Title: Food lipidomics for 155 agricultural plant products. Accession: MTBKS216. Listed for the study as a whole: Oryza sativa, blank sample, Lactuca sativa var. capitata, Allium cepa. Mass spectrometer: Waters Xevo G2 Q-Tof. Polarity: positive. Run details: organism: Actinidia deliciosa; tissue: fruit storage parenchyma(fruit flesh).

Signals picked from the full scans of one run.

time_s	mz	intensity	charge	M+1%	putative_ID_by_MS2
261	430.378	4.1e4	1	43
261	429.372	2.8e4	-	-
261	962.674	2.6e4	1	53
261	772.585	9.5e3	1	45
261	787.588	5.0e3	-	-
261	842.643	2.4e3	-	-
261	445.366	1.8e3	-	-
264	967.633	2.3e3	1	68
265	512.465	1.1e4	-	-
265	810.600	7.6e3	1	46
266	734.567	1.4e3	-	-
266	606.506	1.1e3	-	-
268	718.536	1.8e4	1	36	PE 34:1, C39H76NO8P [M+H]+
268	798.605	1.1e4	1	58
268	818.635	1.6e3	-	-
268	781.561	1.0e3	-	-
270	760.582	1.3e5	1	46	PC 34:1, C42H82NO8P [M+H]+
272	744.553	1.6e4	1	43
272	1573.196	1.1e3	-	-
273	786.597	1.5e5	1	51	PC 36:2, C44H84NO8P [M+H]+
273	632.523	6.6e4	1	45	DG 36:5, C39H66O5 [M+NH4]+
273	615.497	8.0e3	1	37
273	337.273	1.3e3	-	-
273	653.453	1.0e3	-	-
275	844.647	2.4e3	1	47
275	646.540	2.2e3	1	21
275	637.478	2.1e3	-	-
275	675.577	1.7e3	-	-
276	802.638	2.3e3	-	-
279	844.659	1.2e3	-	-
281	537.534	1.0e4	1	30
281	812.614	2.7e3	-	-
281	658.540	1.8e3	-	-
282	964.692	1.5e3	-	-
282	690.500	1.0e3	-	-
283	796.602	1.2e3	1	55
283	814.627	1.1e3	-	-
284	800.622	1.1e4	1	47
284	842.661	1.3e3	-	-
284	806.582	1.3e3	1	53
